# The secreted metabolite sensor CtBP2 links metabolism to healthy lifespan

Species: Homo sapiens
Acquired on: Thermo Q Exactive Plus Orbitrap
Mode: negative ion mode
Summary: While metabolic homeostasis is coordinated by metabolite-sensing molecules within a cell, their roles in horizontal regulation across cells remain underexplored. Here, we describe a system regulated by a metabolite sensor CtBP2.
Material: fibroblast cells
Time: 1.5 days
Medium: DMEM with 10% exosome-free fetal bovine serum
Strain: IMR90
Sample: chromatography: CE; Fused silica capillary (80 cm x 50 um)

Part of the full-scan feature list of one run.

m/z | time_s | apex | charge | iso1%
433.942 | 420 | 2.3e4 | - | -
574.961 | 420 | 1.2e4 | - | -
281.031 | 420 | 1.1e4 | - | -
476.984 | 420 | 9.8e3 | - | -
379.007 | 420 | 7.7e3 | - | -
770.915 | 420 | 5.3e3 | - | -
217.989 | 420 | 5.3e3 | - | -
715.980 | 420 | 5.1e3 | - | -
75.561 | 420 | 1.8e4 | - | -
231.044 | 420 | 1.7e4 | 1 | 6
672.938 | 420 | 1.2e4 | - | -
629.896 | 420 | 1.1e4 | - | -
339.199 | 420 | 6.9e3 | - | -
727.872 | 420 | 6.2e3 | - | -
144.992 | 420 | 5.8e3 | - | -
236.096 | 421 | 5.7e3 | - | -
76.970 | 422 | 1.8e4 | - | -
207.012 | 422 | 5.1e3 | - | -
390.900 | 423 | 5.6e4 | - | -
194.988 | 423 | 6.4e3 | - | -
190.072 | 423 | 4.1e4 | 1 | 8
488.877 | 423 | 2.7e4 | - | -
288.049 | 423 | 1.1e4 | - | -
314.905 | 423 | 5.9e3 | - | -
386.025 | 423 | 5.2e3 | - | -
253.050 | 424 | 1.7e4 | - | -
99.009 | 424 | 1.6e4 | - | -
203.067 | 424 | 1.3e4 | 1 | 10
301.044 | 424 | 5.6e3 | - | -
610.799 | 424 | 2.2e4 | - | -
512.822 | 424 | 1.7e4 | 1 | 8
586.854 | 424 | 1.4e4 | - | -
151.040 | 424 | 1.3e4 | - | -
158.925 | 424 | 9.7e3 | - | -
216.928 | 424 | 8.0e3 | - | -
254.913 | 424 | 7.0e3 | - | -
80.963 | 424 | 5.4e3 | - | -
292.923 | 425 | 1.2e5 | - | -
191.056 | 425 | 7.4e4 | 1 | 8
108.996 | 425 | 3.9e4 | - | -
289.033 | 425 | 2.6e4 | 1 | 9
193.035 | 425 | 1.2e4 | - | -
187.072 | 425 | 1.1e4 | 1 | 10
73.029 | 425 | 1.0e4 | - | -
387.010 | 425 | 9.9e3 | - | -
412.882 | 425 | 7.1e3 | - | -
291.012 | 425 | 5.1e3 | - | -
154.947 | 425 | 5.3e3 | - | -
510.858 | 425 | 5.0e3 | - | -
190.054 | 426 | 9.4e4 | - | -
288.031 | 426 | 1.3e4 | - | -
348.031 | 426 | 1.2e4 | - | -
488.981 | 426 | 5.3e3 | - | -
250.054 | 427 | 9.8e4 | 1 | 13
293.028 | 427 | 3.2e4 | - | -
629.134 | 427 | 1.3e4 | 1 | 33
398.098 | 427 | 1.2e4 | 1 | 14
391.004 | 427 | 1.2e4 | - | -
134.047 | 427 | 7.5e3 | - | -
195.051 | 427 | 1.4e5 | 1 | 7
94.981 | 427 | 5.2e4 | - | -
399.095 | 427 | 4.6e4 | 1 | 15
446.112 | 427 | 1.2e4 | - | -
98.974 | 427 | 6.1e3 | - | -
871.076 | 427 | 5.6e3 | 1 | 33
331.555 | 428 | 1.6e5 | 2 | 24
762.095 | 428 | 7.4e4 | 1 | 25
157.123 | 428 | 4.9e4 | 1 | 9
860.072 | 428 | 1.3e4 | 1 | 24
73.793 | 428 | 1.2e4 | - | -
711.116 | 428 | 5.6e4 | 1 | 25
290.088 | 428 | 1.7e4 | 1 | 13
615.145 | 428 | 1.1e4 | 1 | 18
529.062 | 428 | 9.3e3 | - | -
308.098 | 428 | 8.9e3 | 1 | 15
958.049 | 428 | 6.7e3 | 1 | 32
160.061 | 429 | 3.3e4 | - | -
322.044 | 429 | 2.9e4 | 1 | 10
809.093 | 429 | 1.5e4 | 1 | 36
121.029 | 429 | 7.7e3 | - | -
151.026 | 429 | 6.7e3 | - | -
907.070 | 429 | 6.1e3 | 1 | 39
96.971 | 429 | 5.7e3 | - | -
96.960 | 429 | 5.5e3 | - | -
188.056 | 429 | 5.3e3 | - | -
76.970 | 430 | 1.7e4 | - | -
75.561 | 430 | 1.5e4 | - | -
219.062 | 430 | 5.2e3 | - | -
160.061 | 431 | 9.9e4 | 1 | 7
258.038 | 431 | 2.5e4 | 1 | 5
290.010 | 431 | 8.5e3 | - | -
192.066 | 431 | 6.0e3 | - | -
807.599 | 432 | 1.7e4 | - | -
856.087 | 432 | 1.4e4 | 2 | 66
193.035 | 432 | 7.1e3 | - | -
78.793 | 433 | 2.5e4 | - | -
191.056 | 433 | 5.9e3 | - | -
316.059 | 433 | 5.6e3 | - | -
913.172 | 433 | 8.7e3 | - | -
272.088 | 434 | 1.4e5 | 1 | 12
306.076 | 434 | 1.0e5 | 1 | 9
338.048 | 434 | 9.7e4 | 1 | 10
304.060 | 434 | 9.3e4 | 1 | 30
682.014 | 434 | 8.9e4 | 1 | 15
1015.198 | 434 | 5.3e4 | 2 | 73
604.069 | 434 | 4.9e4 | 1 | 23
181.050 | 434 | 3.0e4 | 1 | 12
301.531 | 434 | 2.9e4 | 2 | 30
296.063 | 434 | 2.8e4 | 2 | 32
633.125 | 434 | 2.0e4 | 1 | 29
76.970 | 434 | 1.6e4 | - | -
1019.246 | 434 | 1.3e4 | 1 | 54
254.078 | 434 | 1.0e4 | - | -
720.111 | 434 | 6.2e3 | - | -
1011.484 | 434 | 5.6e3 | - | -
101.916 | 434 | 4.9e3 | - | -
917.220 | 434 | 1.2e5 | 2 | 85
966.210 | 434 | 1.0e5 | 2 | 73
709.622 | 434 | 9.5e4 | 1 | 25
660.132 | 434 | 8.9e4 | 2 | 51
354.057 | 434 | 7.4e4 | 2 | 24
847.855 | 434 | 1.7e4 | 3 | 103
203.043 | 434 | 1.5e4 | - | -
76.268 | 434 | 1.2e4 | - | -
1019.580 | 434 | 1.0e4 | 3 | 148
913.840 | 434 | 1.0e4 | - | -
152.788 | 434 | 8.9e3 | - | -
307.064 | 434 | 7.5e3 | 2 | 49
671.123 | 434 | 7.4e3 | 2 | 112
808.599 | 434 | 4.9e3 | - | -
758.110 | 435 | 9.3e4 | 2 | 50
293.534 | 435 | 7.8e4 | 2 | 19
192.033 | 435 | 3.6e4 | - | -
176.056 | 435 | 1.6e4 | - | -
913.506 | 435 | 1.6e4 | 1 | 42
905.685 | 435 | 1.5e4 | 2 | 68
880.513 | 435 | 1.4e4 | 3 | 129
686.051 | 435 | 1.4e4 | - | -
954.675 | 435 | 1.3e4 | 2 | 75
978.825 | 435 | 1.1e4 | - | -
697.585 | 435 | 8.4e3 | 2 | 57
731.102 | 435 | 8.3e3 | - | -
945.832 | 435 | 7.5e3 | 3 | 159
128.035 | 435 | 6.7e3 | - | -
702.045 | 435 | 5.3e3 | - | -
763.331 | 435 | 4.9e3 | - | -
588.074 | 435 | 1.3e5 | 1 | 25
807.098 | 435 | 9.2e4 | 1 | 25
340.044 | 435 | 8.2e3 | - | -
648.598 | 435 | 8.1e3 | 2 | 90
555.994 | 435 | 6.8e3 | - | -
720.613 | 435 | 5.2e3 | - | -
769.101 | 435 | 5.0e3 | - | -
94.980 | 436 | 4.1e4 | - | -
905.075 | 436 | 2.5e4 | 1 | 21
260.023 | 437 | 1.9e4 | - | -
235.039 | 437 | 5.9e3 | - | -
96.968 | 437 | 5.4e3 | - | -
158.925 | 437 | 8.1e3 | - | -
173.056 | 437 | 7.6e3 | - | -
292.923 | 438 | 1.1e5 | - | -
390.900 | 438 | 4.2e4 | - | -
176.936 | 438 | 3.3e4 | - | -
75.561 | 438 | 1.7e4 | - | -
610.799 | 438 | 1.4e4 | - | -
334.879 | 438 | 8.2e3 | - | -
236.902 | 438 | 6.0e3 | - | -
412.882 | 438 | 5.4e3 | - | -
488.876 | 438 | 1.8e4 | - | -
76.970 | 438 | 1.7e4 | - | -
512.822 | 438 | 1.3e4 | - | -
586.853 | 438 | 8.3e3 | - | -
948.995 | 439 | 5.5e3 | - | -
143.108 | 439 | 1.3e4 | - | -
997.982 | 439 | 1.1e4 | - | -
111.020 | 440 | 1.0e4 | - | -
160.061 | 441 | 2.9e4 | 1 | 7
824.009 | 441 | 8.3e3 | - | -
707.058 | 441 | 6.0e3 | - | -
682.014 | 441 | 5.9e4 | 1 | 16
78.230 | 441 | 2.4e4 | - | -
111.020 | 441 | 1.9e4 | - | -
726.032 | 441 | 1.3e4 | 1 | 42
151.520 | 441 | 1.0e4 | - | -
901.008 | 441 | 6.0e3 | - | -
494.046 | 442 | 2.5e5 | 1 | 16
282.038 | 442 | 2.6e4 | - | -
323.028 | 442 | 2.5e4 | - | -
628.056 | 442 | 2.1e4 | 1 | 31
1007.592 | 442 | 1.9e4 | 1 | 29
350.527 | 442 | 1.9e4 | - | -
75.635 | 442 | 7.4e3 | - | -
617.064 | 442 | 6.5e3 | - | -
802.027 | 442 | 1.3e5 | 1 | 20
1008.094 | 442 | 9.3e3 | - | -
212.023 | 443 | 2.6e4 | - | -
900.005 | 443 | 2.5e4 | - | -
852.091 | 443 | 1.9e4 | 1 | 35
293.070 | 443 | 1.3e4 | - | -
329.046 | 443 | 8.4e4 | 1 | 14
